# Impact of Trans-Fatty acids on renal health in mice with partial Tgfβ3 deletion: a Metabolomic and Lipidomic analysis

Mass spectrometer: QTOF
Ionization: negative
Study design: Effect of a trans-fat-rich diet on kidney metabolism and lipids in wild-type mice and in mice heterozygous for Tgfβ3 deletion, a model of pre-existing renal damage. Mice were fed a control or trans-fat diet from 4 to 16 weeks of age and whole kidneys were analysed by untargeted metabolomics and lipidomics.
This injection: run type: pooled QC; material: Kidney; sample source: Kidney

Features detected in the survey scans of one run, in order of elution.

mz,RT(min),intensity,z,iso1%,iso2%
756.955,33.37,1.2e3,-,-,-
392.871,33.37,1.0e3,-,-,-
163.978,33.39,2.3e3,-,-,-
945.941,33.39,2.0e3,-,-,-
376.927,33.39,1.8e3,-,-,-
171.947,33.39,1.0e3,-,-,-
395.901,33.39,1.0e3,-,-,-
173.909,33.40,2.4e3,-,-,-
97.946,33.40,2.0e3,-,-,-
173.962,33.40,1.9e3,-,-,-
1061.633,33.40,1.6e3,-,-,-
514.874,33.40,1.2e3,-,-,-
349.904,33.42,3.6e3,1,37,72
170.912,33.42,2.9e3,-,-,-
96.939,33.42,2.3e3,-,-,-
539.896,33.42,1.7e3,-,-,-
594.836,33.42,1.0e3,-,-,-
508.874,33.42,9.7e2,-,-,-
148.901,33.44,3.8e3,-,-,-
206.942,33.44,3.3e3,-,-,-
203.941,33.44,3.1e3,-,-,-
200.940,33.44,2.9e3,-,-,-
174.908,33.44,2.8e3,-,-,-
526.851,33.44,2.7e3,1,32,-
139.892,33.44,2.6e3,-,-,-
178.911,33.44,2.1e3,-,-,-
404.848,33.44,1.9e3,-,-,-
175.910,33.44,1.8e3,-,-,-
363.883,33.44,1.6e3,-,-,-
172.909,33.44,1.5e3,-,-,-
658.803,33.44,1.4e3,-,-,-
56.964,33.44,1.4e3,-,-,-
620.766,33.44,1.4e3,-,-,-
557.869,33.44,1.2e3,-,-,-
495.840,33.44,1.0e3,-,-,-
380.921,33.45,2.8e3,-,-,-
481.857,33.45,2.6e3,-,-,-
512.872,33.45,2.5e3,1,41,-
602.788,33.45,2.1e3,-,-,-
334.867,33.45,2.0e3,-,-,-
1075.615,33.45,1.4e3,-,-,-
479.862,33.45,1.3e3,-,-,-
493.850,33.45,1.2e3,-,-,-
689.822,33.45,1.1e3,-,-,-
606.793,33.45,1.1e3,-,-,-
132.922,33.45,1.1e3,-,-,-
483.856,33.47,2.2e3,-,-,-
326.877,33.47,1.8e3,-,-,-
372.899,33.47,1.7e3,-,-,-
518.830,33.47,1.4e3,-,-,-
390.906,33.47,1.4e3,-,-,-
484.796,33.47,1.3e3,-,-,-
672.779,33.47,1.3e3,-,-,-
502.848,33.47,1.2e3,-,-,-
748.722,33.47,1.1e3,-,-,-
668.759,33.47,1.1e3,-,-,-
674.781,33.47,1.1e3,-,-,-
656.809,33.47,1.0e3,-,-,-
276.897,33.49,3.8e3,-,-,-
306.910,33.49,3.3e3,-,-,-
388.874,33.49,3.0e3,-,-,-
232.893,33.49,2.7e3,-,-,-
452.845,33.49,2.4e3,-,-,-
219.952,33.49,2.3e3,-,-,-
86.977,33.49,2.1e3,-,-,-
303.913,33.49,1.9e3,-,-,-
57.962,33.49,1.9e3,-,-,-
600.779,33.49,1.9e3,-,-,-
664.765,33.49,1.6e3,-,-,-
536.805,33.49,1.6e3,-,-,-
272.866,33.49,1.5e3,-,-,-
666.767,33.49,1.5e3,-,-,-
682.739,33.49,1.5e3,-,-,-
449.846,33.49,1.4e3,-,-,-
272.959,33.49,1.4e3,-,-,-
670.776,33.49,1.4e3,-,-,-
166.924,33.49,1.4e3,-,-,-
485.856,33.49,1.3e3,-,-,-
143.944,33.49,1.3e3,-,-,-
750.721,33.49,1.2e3,-,-,-
619.773,33.49,1.1e3,-,-,-
436.868,33.49,1.1e3,-,-,-
680.741,33.49,1.0e3,-,-,-
434.871,33.50,3.1e3,-,-,-
534.806,33.50,2.4e3,-,-,-
598.780,33.50,2.2e3,-,-,-
211.919,33.50,2.1e3,-,-,-
178.951,33.50,2.1e3,-,-,-
470.818,33.50,2.1e3,-,-,-
70.999,33.50,2.1e3,-,-,-
596.781,33.50,2.1e3,-,-,-
614.756,33.50,2.0e3,-,-,-
612.758,33.50,1.9e3,-,-,-
464.832,33.50,1.9e3,-,-,-
308.907,33.50,1.7e3,-,-,-
586.814,33.50,1.6e3,-,-,-
493.855,33.50,1.3e3,-,-,-
148.950,33.50,1.2e3,-,-,-
734.744,33.50,1.2e3,-,-,-
234.887,33.50,1.2e3,-,-,-
